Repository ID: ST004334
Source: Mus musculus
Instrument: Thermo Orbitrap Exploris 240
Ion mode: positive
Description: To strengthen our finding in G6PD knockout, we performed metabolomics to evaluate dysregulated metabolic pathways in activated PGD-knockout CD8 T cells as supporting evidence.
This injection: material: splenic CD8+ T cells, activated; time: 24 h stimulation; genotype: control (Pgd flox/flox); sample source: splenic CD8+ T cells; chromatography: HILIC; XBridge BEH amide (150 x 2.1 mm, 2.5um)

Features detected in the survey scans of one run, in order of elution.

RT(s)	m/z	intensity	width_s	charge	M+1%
115	487.297	2.8e5	8	1	31
115	688.482	2.6e5	7	1	45
115	577.413	2.2e5	6	1	34
115	644.454	1.8e5	8	1	35
115	718.529	8.3e4	8	1	47
115	272.138	7.4e4	39	-	-
115	597.382	7.2e4	10	1	53
115	642.439	6.6e4	8	1	49
115	189.058	6.1e4	8	-	-
115	671.455	5.7e4	8	-	-
115	659.492	5.5e4	8	1	50
115	229.191	5.3e4	14	-	-
115	336.311	5.1e4	10	-	-
115	191.164	5.0e4	16	-	-
115	990.615	5.0e4	5	1	69
115	672.488	4.8e4	7	-	-
115	646.473	4.5e4	6	-	-
115	168.123	4.2e4	13	-	-
115	526.432	4.1e4	21	-	-
115	659.465	4.1e4	8	-	-
115	973.587	3.9e4	4	-	-
115	431.264	3.5e4	12	-	-
116	559.215	6.1e5	5	1	34
116	532.333	2.9e5	8	1	34
116	135.102	2.6e5	11	-	-
116	358.241	1.8e5	8	1	18
116	330.210	1.5e5	7	1	17
116	223.191	1.5e5	39	-	-
116	257.178	6.4e4	16	-	-
116	532.312	6.0e4	16	-	-
116	690.498	5.4e4	6	1	57
116	186.125	5.3e4	18	-	-
116	292.285	5.3e4	10	-	-
116	302.164	5.0e4	72	-	-
116	139.126	4.7e4	20	-	-
116	157.130	4.6e4	34	-	-
116	189.138	4.3e4	18	-	-
116	192.138	4.2e4	14	-	-
116	251.185	4.2e4	47	-	-
116	316.194	3.7e4	6	-	-
116	304.175	3.6e4	28	-	-
116	632.267	3.4e4	4	-	-
117	317.151	1.2e5	9	-	-
117	489.357	9.5e4	9	1	29
117	561.413	7.9e4	8	-	-
117	517.387	5.8e4	11	-	-
117	502.351	3.8e4	10	-	-
118	388.254	2.7e5	38	-	-
118	533.379	1.0e5	10	1	25
118	300.184	7.0e4	25	-	-
118	228.207	6.3e4	14	-	-
118	403.299	6.2e4	10	-	-
118	452.394	5.6e4	17	-	-
118	408.368	5.3e4	13	-	-
118	629.300	5.0e4	7	-	-
118	364.342	4.0e4	13	-	-
118	362.209	3.7e4	9	-	-
119	884.544	1.6e5	6	1	58
119	886.560	1.5e5	7	1	62
119	888.576	1.4e5	7	1	54
119	862.560	8.8e4	6	1	51
119	890.590	7.0e4	6	-	-
119	860.544	6.2e4	6	1	66
119	496.421	4.8e4	18	-	-
119	468.389	4.7e4	16	-	-
119	914.591	4.4e4	6	-	-
119	424.363	3.8e4	16	-	-
119	661.381	3.6e4	7	-	-
119	912.575	3.6e4	6	-	-
120	838.560	9.6e4	6	1	54
120	864.575	6.0e4	6	-	-
120	866.591	5.2e4	5	-	-
120	840.575	5.1e4	5	-	-
120	215.978	4.7e4	8	-	-
120	304.124	3.7e4	20	-	-
120	512.415	3.5e4	20	-	-
121	742.517	3.5e4	6	-	-
123	409.200	9.1e4	32	-	-
124	837.575	1.7e5	7	1	49
124	839.591	1.6e5	7	1	47
124	811.559	1.3e5	7	1	54
124	797.581	1.2e5	5	1	51
124	809.544	9.3e4	7	1	46
124	821.580	8.0e4	6	1	52
124	823.596	7.0e4	6	1	44
124	865.606	6.8e4	7	1	42
124	863.591	6.1e4	7	-	-
124	835.559	6.0e4	5	-	-
124	825.611	4.6e4	7	1	39
124	793.549	4.3e4	5	-	-
124	769.549	4.1e4	5	1	59
124	544.399	3.9e4	5	-	-
124	867.622	3.6e4	5	-	-
125	813.575	2.4e5	7	1	43
125	841.607	1.6e5	8	1	48
125	785.544	7.7e4	5	1	46
127	594.452	5.0e4	5	-	-
128	507.438	5.1e5	5	1	28
128	493.422	7.0e4	7	-	-
131	438.298	5.4e4	5	-	-
131	532.344	5.1e4	6	-	-
131	502.210	4.6e4	5	-	-
132	484.190	5.8e5	6	1	26
132	577.519	5.1e5	7	1	40
132	557.279	2.6e5	5	1	28
132	542.243	2.5e5	5	1	24
132	309.126	1.2e5	5	1	20
132	788.544	7.4e4	14	1	44
132	816.575	6.3e4	7	1	49
133	794.591	4.5e5	6	1	43
133	324.217	2.3e5	4	1	15
133	370.277	1.9e5	5	1	21
133	771.516	1.0e5	10	1	44
133	792.576	9.2e4	12	1	44
133	629.300	8.3e4	6	-	-
133	715.354	5.6e4	8	-	-
133	764.544	4.3e4	7	-	-
133	157.130	4.3e4	7	-	-
133	195.118	4.2e4	11	-	-
133	428.409	4.1e4	4	-	-
133	807.586	3.8e4	4	-	-
133	820.607	3.8e4	4	-	-
134	141.139	6.4e5	47	-	-
134	451.376	3.8e5	5	1	24
134	568.457	1.0e5	5	-	-
134	299.137	7.8e4	86	-	-
135	312.230	5.1e5	5	-	-
135	540.426	3.0e5	5	1	33
135	683.269	1.8e5	5	-	-
135	465.391	8.3e4	4	-	-
135	673.327	7.8e4	4	-	-
135	437.360	7.1e4	4	-	-
135	386.363	5.2e4	4	-	-
135	472.436	4.5e4	4	-	-
135	139.127	3.7e4	11	-	-
136	625.215	5.8e5	5	1	33
136	444.405	6.6e4	4	-	-
136	342.246	3.5e4	4	-	-
136	647.198	3.5e4	4	-	-
137	829.585	6.4e5	5	1	53
137	302.215	2.4e5	5	-	-
137	737.358	2.4e5	5	1	36
137	842.581	2.2e5	4	1	56
137	707.106	1.3e5	5	-	-
137	686.574	9.6e4	9	-	-
137	189.057	9.4e4	5	-	-
137	420.217	8.6e4	5	-	-
137	749.538	8.1e4	7	-	-
137	386.272	7.4e4	4	-	-
137	688.589	7.1e4	8	-	-
137	677.337	6.7e4	4	-	-
137	416.374	5.5e4	4	-	-
137	620.524	4.6e4	4	-	-
138	674.289	6.7e5	6	1	27
138	801.554	6.3e5	7	1	55
138	762.560	6.1e5	7	1	55
138	952.303	6.0e5	6	1	84
138	682.364	5.7e5	6	1	41
138	149.023	5.2e5	4	-	-
138	775.555	5.2e5	7	1	54
138	288.199	4.7e5	5	-	-
138	819.581	4.3e5	7	1	54
138	998.290	4.2e5	6	1	91
138	691.316	3.7e5	5	1	26
138	777.571	3.7e5	8	1	53
138	411.105	3.4e5	5	-	-
138	721.363	3.2e5	5	-	-
138	801.572	2.5e5	7	1	55
138	752.540	2.2e5	7	1	51
138	821.597	2.0e5	7	1	56
138	184.060	1.8e5	5	-	-
138	667.191	1.7e5	4	-	-
138	751.337	1.6e5	6	-	-
138	773.540	1.6e5	7	1	47
138	735.342	1.3e5	6	-	-
138	732.341	1.2e5	5	-	-
138	891.279	1.1e5	5	1	77
138	388.342	1.1e5	4	-	-
138	794.549	1.0e5	7	1	66
138	431.384	1.0e5	3	-	-
138	386.309	1.0e5	4	-	-
138	709.327	9.8e4	5	-	-
138	707.311	9.7e4	6	-	-
138	846.629	8.6e4	6	-	-
138	723.306	8.0e4	5	-	-
138	965.298	8.0e4	5	1	92
138	672.272	7.4e4	9	-	-
138	726.532	6.8e4	5	-	-
138	358.241	5.7e4	4	-	-
138	612.558	5.7e4	6	-	-
138	790.249	5.4e4	4	-	-
139	676.305	2.8e5	7	1	26
139	501.336	2.7e5	5	-	-
139	353.048	2.4e5	7	-	-
139	698.500	1.8e5	7	1	44
139	212.149	1.7e5	8	-	-
139	733.326	1.4e5	6	-	-
139	646.258	1.4e5	6	-	-
139	652.450	1.4e5	6	-	-
139	817.260	1.4e5	5	1	67
139	743.241	1.3e5	4	-	-
139	705.295	9.7e4	6	-	-
139	740.504	8.6e4	4	-	-
139	688.268	7.3e4	5	-	-
139	710.395	6.7e4	5	-	-
139	736.501	6.4e4	7	-	-
139	191.164	6.2e4	8	-	-
139	546.437	5.7e4	5	-	-
139	177.130	4.8e4	4	-	-
140	536.166	1.7e5	6	-	-
140	685.437	1.4e5	7	1	41
140	724.507	1.3e5	6	1	53
140	559.396	1.2e5	5	-	-
140	642.211	1.1e5	5	-	-
140	669.223	1.1e5	5	-	-
140	139.122	1.0e5	5	-	-
140	624.419	8.6e4	5	-	-
140	643.213	7.5e4	4	-	-
141	490.390	5.3e5	7	1	33
141	544.392	4.7e5	6	1	36
141	413.267	3.7e5	5	-	-
141	554.441	2.7e5	7	-	-
141	260.168	2.1e5	5	-	-
141	586.440	1.9e5	6	-	-
141	227.659	1.8e5	9	-	-
141	477.428	1.8e5	6	-	-
141	568.193	1.7e5	5	-	-
141	261.148	1.6e5	5	-	-
141	410.436	1.5e5	6	-	-
141	658.543	1.4e5	7	-	-
141	576.419	1.3e5	5	-	-
141	475.298	1.2e5	6	-	-
141	670.470	1.2e5	6	-	-
141	522.380	1.2e5	4	-	-
141	805.602	1.1e5	7	-	-
141	558.408	1.1e5	4	-	-
141	611.170	1.0e5	3	-	-
141	566.440	1.0e5	4	-	-
141	460.364	9.8e4	6	-	-
141	637.306	9.7e4	7	-	-
141	709.474	9.2e4	7	-	-
141	520.435	9.1e4	5	-	-
141	524.541	8.2e4	5	-	-
141	574.431	7.6e4	6	-	-
141	607.392	7.3e4	6	-	-
141	401.284	7.3e4	5	-	-
142	167.034	6.1e5	6	-	-
142	354.373	5.7e5	5	1	21
142	576.333	4.8e5	6	1	36
142	402.373	4.5e5	6	1	29
142	368.389	4.5e5	6	1	27
142	374.342	4.3e5	5	1	24
142	499.334	4.0e5	6	1	37
142	548.302	3.9e5	5	1	36
142	429.374	3.7e5	7	1	30
142	299.258	3.7e5	6	-	-
142	424.452	3.6e5	6	1	25
142	473.319	3.5e5	6	1	20
142	442.355	3.5e5	6	1	23
142	396.420	3.4e5	6	1	27
142	150.027	3.4e5	6	-	-
142	135.102	3.0e5	11	-	-
142	490.345	2.9e5	5	-	-
142	531.275	2.7e5	6	1	34
142	537.150	2.5e5	5	3	88
142	479.444	2.3e5	6	-	-
142	516.361	2.3e5	4	-	-
142	366.323	2.3e5	7	-	-
142	382.405	2.2e5	6	-	-
142	572.424	2.2e5	6	-	-
142	421.366	1.6e5	5	-	-
142	491.444	1.5e5	5	-	-
142	530.377	1.5e5	5	-	-
142	344.316	1.3e5	8	-	-
142	660.559	1.3e5	8	-	-
142	634.541	1.3e5	8	-	-
142	502.344	1.2e5	7	-	-
142	474.313	1.2e5	4	-	-
142	662.574	1.2e5	10	-	-
142	442.405	1.1e5	9	-	-
142	494.173	1.1e5	4	-	-
142	478.354	1.0e5	4	-	-
142	538.150	1.0e5	4	-	-
142	414.374	9.9e4	7	-	-
142	515.329	9.7e4	4	-	-
142	494.494	9.5e4	5	-	-
142	154.118	9.4e4	12	-	-
142	692.300	9.4e4	7	-	-
142	454.426	9.2e4	4	-	-
142	636.559	8.5e4	7	-	-
142	412.415	8.2e4	5	-	-
142	523.471	8.0e4	4	-	-
142	501.351	7.9e4	4	-	-
142	647.459	7.9e4	8	-	-
142	440.447	7.8e4	4	-	-
142	508.437	7.5e4	6	-	-
143	463.449	5.4e5	8	1	24
143	370.332	4.8e5	7	1	24
143	385.416	4.2e5	5	-	-
143	365.339	4.0e5	6	-	-
143	446.400	3.9e5	6	1	29
143	313.274	3.4e5	6	-	-
143	998.761	3.3e5	4	1	60
143	403.233	2.8e5	6	-	-
143	519.140	2.4e5	8	1	37
143	452.483	2.2e5	8	-	-
143	448.291	1.9e5	5	-	-
143	480.368	1.8e5	8	-	-
143	330.301	1.8e5	6	-	-
143	396.384	1.7e5	6	-	-
143	450.322	1.6e5	6	-	-
143	358.332	1.6e5	7	-	-
143	505.447	1.5e5	6	-	-
143	476.359	1.4e5	4	-	-
143	353.342	1.4e5	6	-	-
143	360.326	1.3e5	5	-	-
143	405.264	1.3e5	4	-	-
143	413.447	1.2e5	4	-	-
143	412.379	1.2e5	7	-	-
143	318.316	1.2e5	5	-	-
143	713.424	1.2e5	5	-	-
143	457.288	1.1e5	4	-	-
143	468.442	1.1e5	6	-	-
143	399.432	1.1e5	4	-	-
143	398.400	9.8e4	5	-	-
143	438.468	9.7e4	7	-	-
143	480.515	9.3e4	10	-	-
143	262.172	9.2e4	9	-	-
143	496.509	8.9e4	4	-	-
143	374.363	8.5e4	4	-	-
143	332.331	8.5e4	4	-	-
143	406.390	7.8e4	11	-	-
143	409.180	6.8e4	7	-	-
143	131.043	6.5e4	17	-	-
143	506.455	5.8e5	6	1	27
143	504.390	3.5e5	7	-	-
143	311.295	2.9e5	7	-	-
143	484.255	2.9e5	6	-	-
143	285.242	2.6e5	6	-	-
143	423.381	2.6e5	6	-	-
143	368.353	2.6e5	7	-	-
143	297.279	2.5e5	6	-	-
143	371.400	2.1e5	6	-	-
143	382.369	1.6e5	7	-	-
143	512.286	1.6e5	5	-	-
143	323.292	1.5e5	5	-	-
143	356.316	1.4e5	7	-	-
143	304.300	1.3e5	5	-	-
143	414.228	1.3e5	4	-	-
143	290.284	1.1e5	4	-	-
143	316.284	1.1e5	22	-	-
143	361.222	1.0e5	4	-	-
143	426.395	9.9e4	5	-	-
143	663.426	9.6e4	7	-	-
143	334.297	8.7e4	4	-	-
143	658.207	7.8e4	5	-	-
143	313.144	7.8e4	4	-	-
143	339.290	7.4e4	7	-	-
144	452.338	4.9e5	6	1	24
144	381.316	4.6e5	6	1	27
144	274.217	4.0e5	7	1	17
144	262.253	2.7e5	7	-	-
144	442.259	2.6e5	6	-	-
144	440.411	2.5e5	7	-	-
144	324.217	2.4e5	5	-	-
144	205.086	2.3e5	5	-	-
144	370.368	2.2e5	6	-	-
144	343.368	2.1e5	5	-	-
144	441.322	1.9e5	6	-	-
144	407.280	1.9e5	5	-	-
144	299.079	1.8e5	6	-	-
144	283.263	1.8e5	11	-	-
144	271.227	1.7e5	4	-	-
144	439.426	1.4e5	6	-	-
144	406.281	1.4e5	5	-	-
144	340.322	1.3e5	6	-	-
144	450.205	1.3e5	4	-	-
144	584.188	1.3e5	4	-	-
144	329.154	1.2e5	5	-	-
144	276.268	1.2e5	5	-	-
144	324.326	1.2e5	6	-	-
144	383.332	1.1e5	11	-	-
144	574.320	1.0e5	4	-	-
144	521.119	9.7e4	4	-	-
144	253.216	7.7e4	8	-	-
144	225.060	6.9e4	5	-	-
145	149.045	5.9e5	7	-	-
145	286.253	4.5e5	7	-	-
145	478.236	4.5e5	6	1	28
145	369.352	3.7e5	5	1	28
145	357.384	3.6e5	6	-	-
145	314.305	2.7e5	7	-	-
145	342.337	2.7e5	6	-	-
145	250.180	2.3e5	5	-	-
145	298.082	2.3e5	7	-	-
145	342.301	2.1e5	7	-	-
145	602.352	2.1e5	6	1	45
145	342.264	2.0e5	5	-	-
145	305.248	1.9e5	6	-	-
145	255.232	1.8e5	6	-	-
